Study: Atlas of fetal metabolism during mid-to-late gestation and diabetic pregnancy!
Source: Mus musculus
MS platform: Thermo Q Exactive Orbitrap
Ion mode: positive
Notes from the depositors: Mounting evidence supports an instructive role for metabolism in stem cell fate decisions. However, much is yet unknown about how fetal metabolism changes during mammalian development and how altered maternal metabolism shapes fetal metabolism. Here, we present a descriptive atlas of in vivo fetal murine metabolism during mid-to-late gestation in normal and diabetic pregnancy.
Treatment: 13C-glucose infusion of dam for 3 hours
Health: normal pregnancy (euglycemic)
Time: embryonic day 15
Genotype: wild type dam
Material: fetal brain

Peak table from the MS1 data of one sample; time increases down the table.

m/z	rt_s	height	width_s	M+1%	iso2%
526.4285	100	2.2e5	24	-	-
563.1949	100	2.1e5	24	-	-
228.1948	100	2.1e5	35	-	-
184.1688	100	2.0e5	30	-	-
226.2155	100	1.9e5	21	-	-
380.3352	100	1.8e5	24	-	-
70.0649	100	1.5e5	27	-	-
568.3366	100	1.1e5	21	-	-
270.2778	100	1.0e5	30	-	-
401.1577	103	2.1e5	15	-	-
480.3068	103	2.0e5	12	-	-
212.1999	103	1.7e5	21	-	-
236.1119	103	1.6e5	18	-	-
280.1979	103	1.2e5	12	-	-
336.3246	103	1.2e5	18	-	-
330.3353	103	1.2e5	21	-	-
480.3420	103	1.0e5	21	-	-
70.8196	103	9.9e4	30	-	-
328.2465	106	2.2e5	24	-	-
469.1731	106	2.2e5	15	-	-
272.2571	106	1.8e5	15	-	-
107.0701	106	1.4e5	12	-	-
311.3041	106	1.4e5	45	-	-
274.1634	106	1.0e5	21	-	-
244.1898	108	2.0e5	24	-	-
370.2933	108	2.0e5	15	-	-
209.1526	108	1.6e5	15	-	-
109.1010	108	1.6e5	27	-	-
290.1581	108	1.3e5	12	-	-
262.2001	108	1.1e5	12	-	-
307.2360	108	9.8e4	12	-	-
207.1581	108	8.9e4	24	-	-
155.1059	111	2.0e5	27	-	-
266.2044	111	1.5e5	12	-	-
182.1532	111	1.5e5	33	-	-
416.3351	111	1.2e5	12	-	-
149.1165	111	1.1e5	15	-	-
383.2155	111	6.6e4	162	-	-
158.1169	114	2.0e5	18	-	-
283.1737	114	1.8e5	9	-	-
344.2779	114	1.7e5	12	-	-
221.1689	114	1.6e5	12	-	-
343.2940	114	1.6e5	15	-	-
244.2261	114	1.5e5	15	-	-
219.1118	114	1.4e5	12	-	-
88.0756	117	2.0e5	41	-	-
246.2416	117	1.9e5	9	-	-
256.1643	117	1.6e5	159	-	-
242.1739	117	1.3e5	24	-	-
186.1116	117	1.3e5	15	-	-
220.1534	117	1.3e5	12	-	-
239.1743	117	1.0e5	9	-	-
125.0957	117	9.1e4	15	-	-
174.1117	120	2.1e5	25	-	-
288.2155	120	2.0e5	9	-	-
223.1407	120	2.0e5	9	-	-
138.1271	120	1.9e5	9	-	-
202.1561	120	1.6e5	9	-	-
240.1414	120	1.2e5	12	-	-
217.1059	120	1.1e5	15	-	-
304.2215	120	1.1e5	12	-	-
218.1378	120	1.0e5	22	-	-
194.1168	123	1.4e5	246	-	-
359.3137	123	1.2e5	25	-	-
383.3249	123	1.2e5	28	-	-
125.0706	123	1.1e5	28	-	-
217.1538	123	1.0e5	31	-	-
146.1169	126	1.3e5	22	-	-
304.2101	126	8.4e4	51	-	-
251.1015	126	8.2e4	28	-	-
262.1912	126	4.7e4	41	-	-
151.0959	130	1.7e5	26	-	-
168.1223	130	1.1e5	29	-	-
462.2957	130	1.0e5	13	-	-
381.2957	130	9.7e4	37	-	-
282.1561	130	7.2e4	16	-	-
162.1117	130	6.5e4	29	-	-
282.3429	130	6.4e4	22	-	-
173.1278	133	1.5e5	26	-	-
208.1536	133	1.3e5	35	-	-
100.0757	133	5.4e4	35	-	-
420.3167	133	4.7e4	292	-	-
197.0928	133	4.5e4	26	-	-
212.0613	136	1.0e5	32	-	-
212.0130	136	8.1e4	26	-	-
212.1047	136	7.9e4	32	-	-
130.0858	136	7.7e4	41	-	-
579.3660	136	7.0e4	22	-	-
174.0213	136	6.3e4	28	-	-
156.1013	136	6.3e4	89	-	-
234.1325	139	1.4e5	60	-	-
136.0611	139	9.5e4	41	-	-
86.0603	139	7.2e4	153	-	-
146.0716	139	6.0e4	54	-	-
212.1762	139	6.0e4	38	-	-
301.1054	139	5.5e4	29	-	-
190.0491	139	4.3e4	70	-	-
155.0808	139	3.4e4	45	-	-
230.1013	139	3.2e4	32	-	-
154.0855	139	2.2e4	35	-	-
509.1822	142	1.1e5	38	28	-
282.2214	142	7.8e4	19	-	-
120.0553	142	3.9e4	19	-	-
223.1165	142	3.5e4	38	-	-
132.1015	142	3.3e4	42	-	-
201.1115	142	2.7e4	38	-	-
212.1297	145	9.1e4	35	-	-
161.0915	145	4.8e4	51	-	-
160.0961	149	1.1e5	137	-	-
102.0550	149	5.9e4	41	-	-
192.1223	149	2.4e4	44	-	-
205.1256	149	2.0e4	35	-	-
212.1267	152	1.0e5	25	-	-
150.0577	152	8.2e4	35	-	-
159.1122	152	6.2e4	131	-	-
123.0694	152	5.8e4	16	-	-
445.1626	152	5.6e4	79	-	-
123.0912	152	4.3e4	22	-	-
124.0521	152	4.1e4	22	-	-
404.3253	152	2.9e4	16	-	-
476.1649	152	2.9e4	35	-	-
214.2519	152	2.6e4	26	-	-
262.0227	155	7.9e4	45	-	-
154.0492	155	5.5e4	38	-	-
127.0498	155	5.3e4	35	-	-
243.0963	155	3.5e4	35	-	-
332.3295	155	3.5e4	47	-	-
177.0651	155	2.8e4	16	-	-
136.0387	155	1.8e4	26	-	-
212.0101	158	4.7e4	48	-	-
380.0850	158	4.6e4	54	-	-
244.9962	158	1.7e4	35	-	-
139.0748	161	1.2e4	48	-	-
236.0717	164	4.3e4	175	-	-
170.0917	164	3.6e4	45	-	-
144.0649	168	2.1e5	67	13	-
146.0264	168	1.1e5	48	-	-
304.2982	168	9.2e4	51	21	-
139.0497	168	7.5e4	38	-	-
147.0758	168	4.6e4	35	-	-
274.1748	168	2.3e4	45	-	-
203.1827	168	2.1e4	125	-	-
291.1899	168	1.7e4	19	-	-
144.9269	168	1.4e4	16	-	-
461.1791	168	1.3e4	22	-	-
209.0680	171	4.7e4	64	-	-
189.1226	171	4.3e4	61	-	-
148.0332	171	2.8e4	44	-	-
115.0500	171	2.1e4	25	-	-
233.1502	171	1.8e4	25	-	-
269.1482	171	1.8e4	35	-	-
235.1360	171	1.2e4	28	-	-
212.1266	174	1.1e5	29	-	-
219.1329	174	5.2e4	51	-	-
232.1909	174	2.5e4	29	-	-
128.9531	174	2.5e4	70	-	-
219.0177	174	2.4e4	41	-	-
252.0474	174	2.1e4	61	-	-
212.0324	174	1.6e4	54	-	-
124.0389	174	1.1e4	22	-	-
142.0857	177	4.7e4	150	-	-
188.0911	177	3.7e4	96	-	-
269.1594	177	1.7e4	32	-	-
118.1224	177	1.6e4	32	-	-
85.0278	177	1.5e4	41	-	-
234.1980	177	1.3e4	19	-	-
286.1019	180	1.3e5	38	13	-
169.0601	180	9.2e4	48	-	-
150.0544	180	9.1e4	32	-	-
220.0839	180	8.0e4	13	-	-
154.0603	180	5.0e4	38	-	-
113.0344	180	4.2e4	45	-	-
462.1493	180	3.3e4	28	-	-
224.0906	180	3.2e4	54	-	-
168.1013	180	2.8e4	48	-	-
173.0801	180	2.3e4	147	-	-
260.1593	180	2.2e4	54	-	-
223.1068	180	2.1e4	32	-	-
254.1008	180	2.1e4	45	-	-
308.0832	180	1.8e4	22	-	-
109.0317	180	1.7e4	25	-	-
217.1791	180	1.5e4	22	-	-
90.0546	180	1.5e4	35	-	-
160.0598	180	1.4e4	45	-	-
145.0966	180	1.4e4	64	-	-
317.1526	180	1.1e4	51	-	-
206.0803	183	9.7e4	35	-	-
148.1326	183	8.3e4	35	-	-
309.3248	183	5.7e4	54	23	-
240.1009	183	4.3e4	38	-	-
229.0811	183	3.1e4	35	-	-
377.1437	183	2.5e4	45	-	-
305.0840	183	2.1e4	35	-	-
232.1437	183	1.9e4	25	-	-
117.0544	183	1.6e4	22	-	-
261.0274	183	1.4e4	38	-	-
143.1538	183	1.3e4	35	-	-
224.1270	183	1.2e4	67	-	-
283.1023	187	2.1e5	41	13	-
312.1286	187	1.0e5	45	14	-
217.1175	187	7.7e4	61	-	-
220.2015	187	6.3e4	38	-	-
165.0855	187	5.6e4	51	-	-
220.1613	187	3.6e4	22	-	-
178.0525	187	3.3e4	67	-	-
170.0805	187	2.8e4	61	-	-
232.1413	187	2.5e4	48	-	-
164.0911	187	2.2e4	45	-	-
232.1125	187	1.7e4	19	-	-
236.1117	187	1.7e4	96	-	-
242.1386	187	1.6e4	19	-	-
193.0011	187	1.4e4	58	-	-
180.0438	187	1.4e4	42	-	-
232.0600	187	1.2e4	35	-	-
113.0708	187	1.2e4	45	-	-
151.0608	190	1.5e5	41	-	-
256.0578	190	3.2e4	80	-	-
220.1345	190	2.5e4	51	-	-
244.1029	190	1.8e4	42	-	-
221.1537	190	1.3e4	22	-	-
225.0894	190	1.1e4	16	-	-
118.0683	190	9.4e3	22	-	-
220.1058	193	1.7e5	51	-	-
453.1854	193	1.4e5	38	20	-
276.1791	193	1.3e5	80	-	-
212.0596	193	9.3e4	29	-	-
220.1417	193	5.4e4	22	-	-
220.1313	193	4.6e4	57	-	-
212.1176	193	3.1e4	45	-	-
98.0231	193	2.9e4	54	-	-
332.1837	193	2.0e4	137	-	-
227.1014	193	1.9e4	102	-	-
223.1241	193	1.8e4	45	-	-
180.0869	193	1.7e4	57	-	-
316.1489	193	1.6e4	45	-	-
280.1613	193	1.5e4	106	-	-
242.0578	193	1.4e4	16	-	-
388.1947	193	1.0e4	26	-	-
461.2082	196	1.8e5	39	19	-
246.1131	196	1.3e5	51	12	9
217.0812	196	6.6e4	60	-	-
220.1384	196	5.5e4	39	-	-
264.0805	196	4.2e4	38	-	-
253.0920	196	2.1e4	61	-	-
265.1745	196	1.9e4	51	-	-
256.1166	196	1.6e4	64	-	-
257.1676	196	1.5e4	109	-	-
405.1978	196	1.3e4	54	-	-
391.9588	196	1.2e4	45	-	-
370.2318	196	1.2e4	61	-	-
234.1209	196	1.2e4	22	-	-
211.1432	196	9.2e3	22	-	-
220.0808	199	1.6e5	22	10	-
220.1494	199	8.5e4	51	-	-
220.1555	199	8.3e4	16	-	-
221.1144	199	7.5e4	51	-	-
281.2937	199	5.7e4	51	-	-
329.0033	199	3.3e4	150	-	-
207.1233	199	3.1e4	137	-	-
245.1170	199	3.0e4	48	-	-
323.0937	199	2.5e4	48	-	-
218.0842	199	1.9e4	45	-	-
223.0953	199	1.7e4	118	-	-
191.1019	199	1.7e4	38	-	-
219.0880	199	1.5e4	26	-	-
348.1569	199	1.3e4	29	-	-
95.0605	199	1.2e4	35	-	-
218.1205	199	1.1e4	26	-	-
258.0725	203	1.8e5	45	12	7
184.0960	203	1.2e5	61	12	-
150.1119	203	1.0e5	45	-	-
324.0899	203	8.9e4	54	-	-
390.2214	203	4.1e4	57	-	-
74.0604	203	2.7e4	83	-	-
434.0364	203	1.6e4	99	-	-
267.0761	203	1.5e4	19	-	-
225.1337	203	1.4e4	76	-	-
192.1667	203	1.3e4	70	-	-
220.1081	206	1.7e5	48	-	-
220.2051	206	8.9e4	45	-	-
346.0718	206	2.9e4	42	-	-
220.0692	206	2.8e4	22	-	-
480.2294	206	2.0e4	32	-	-
305.1229	206	1.9e4	54	-	-
267.0965	206	1.5e4	32	-	-
251.1592	206	1.2e4	26	-	-
269.0995	206	9.8e3	16	-	-
220.1280	209	1.1e5	45	-	-
220.0839	209	1.1e5	19	-	-
220.0994	209	4.1e4	45	-	-
479.1895	209	3.2e4	45	-	-
220.0723	209	3.1e4	61	-	-
257.1116	209	2.8e4	45	-	-
271.1127	209	1.7e4	32	-	-
314.0901	209	1.7e4	35	-	-
274.1636	209	1.4e4	51	-	-
394.3507	209	1.1e4	39	-	-
245.0942	212	1.1e5	51	-	-
182.0553	212	8.6e4	42	-	-
220.0956	212	4.6e4	39	-	-
365.2051	212	2.6e4	134	-	-
214.0678	212	2.2e4	42	-	-
311.1255	212	1.6e4	48	-	-
255.1438	212	1.4e4	29	-	-
469.1942	212	1.4e4	32	-	-
84.0810	212	1.0e4	19	-	-
220.0925	216	5.7e4	42	-	-
342.2004	216	4.7e4	121	-	-
135.0751	216	4.4e4	42	-	-
235.1165	216	3.3e4	204	-	-
212.0727	216	3.1e4	86	-	-
220.1637	216	2.0e4	22	-	-
262.1424	216	1.7e4	93	-	-
114.0545	219	2.2e5	19	-	-
192.0858	219	1.6e5	42	19	10
220.0783	219	1.0e5	32	-	-
220.1439	219	9.5e4	51	-	-
242.1118	219	8.8e4	45	-	-
90.0552	219	8.1e4	51	-	-
190.0137	219	5.7e4	38	-	-
200.0910	219	5.7e4	45	-	-
126.0658	219	4.3e4	48	-	-
234.9813	219	3.9e4	42	-	-
139.0418	219	2.9e4	35	-	-
238.0698	219	2.1e4	19	-	-
427.1531	219	2.0e4	42	-	-
355.1705	219	1.9e4	19	-	-
252.0888	219	1.9e4	38	-	-
271.0913	219	1.8e4	32	-	-
346.1592	219	1.7e4	48	-	-
240.0832	219	1.1e4	26	-	-
468.2417	219	1.0e4	39	-	-
245.1483	222	1.6e5	70	11	-
171.0756	222	1.1e5	48	-	-
174.0753	222	6.2e4	115	-	-
185.0584	222	5.9e4	26	-	-
218.1015	222	5.5e4	45	-	-
195.0959	222	5.1e4	38	-	-
126.0215	222	4.7e4	26	-	-
211.9954	222	4.7e4	38	-	-
276.1944	222	4.1e4	264	-	-
182.0473	222	3.5e4	48	-	-
401.1001	222	3.5e4	38	-	-
277.1826	222	2.2e4	70	-	-
205.1176	222	2.0e4	42	-	-
272.1488	222	1.2e4	54	-	-
215.1382	225	1.1e5	22	-	-
166.0634	225	4.3e4	13	-	-
258.1688	225	3.4e4	19	-	-
302.3036	225	2.8e4	29	-	-
246.1438	225	2.0e4	58	-	-
129.0655	225	1.3e4	61	-	-
282.2204	225	1.3e4	16	-	-
318.1893	225	1.2e4	19	-	-
122.0597	225	1.1e4	51	-	-
200.1638	225	1.0e4	42	-	-
333.1750	228	1.1e5	19	-	-
114.0788	228	6.3e4	29	-	-
228.2675	228	6.1e4	42	-	-
246.0968	228	2.1e4	64	-	-
297.1432	228	1.6e4	22	-	-
414.1247	228	1.5e4	38	-	-
136.0783	228	1.4e4	19	-	-
210.1328	231	1.3e5	38	-	-
325.1522	231	1.1e5	29	-	-
152.0370	231	6.2e4	38	-	-
146.1170	231	5.7e4	42	-	-
227.1238	231	4.8e4	22	-	-
186.0753	231	4.5e4	64	-	-
115.0863	231	4.4e4	16	-	-
192.0680	231	3.9e4	22	-	-
136.0477	231	3.8e4	35	-	-
294.1531	231	3.0e4	38	-	-
423.0819	231	2.6e4	42	-	-
371.1654	231	2.4e4	19	-	-
230.1569	231	2.1e4	44	-	-
137.0583	231	1.9e4	32	-	-
124.0389	231	1.6e4	42	-	-
198.0424	231	1.5e4	22	-	-
624.2073	231	1.5e4	22	-	-
489.1678	231	1.4e4	16	-	-
385.1948	235	1.7e5	26	18	-
212.0593	235	1.2e5	48	-	-
115.0630	235	7.5e4	32	-	-
114.0335	235	4.9e4	35	-	-
189.1127	235	3.5e4	204	-	-
180.0319	235	3.5e4	35	-	-
114.0984	235	3.2e4	29	-	-
410.1722	235	3.0e4	26	-	-
380.1895	235	3.0e4	77	-	-
339.1393	235	3.0e4	19	-	-
208.0631	235	2.9e4	38	-	-
128.0702	235	2.7e4	134	-	-
156.0648	235	2.4e4	45	-	-
416.0259	235	1.6e4	93	-	-
169.1328	235	1.6e4	108	-	-
74.0968	235	1.6e4	115	-	-
238.1791	235	1.6e4	89	-	-
113.0595	235	1.5e4	19	-	-
110.0712	235	1.5e4	83	-	-
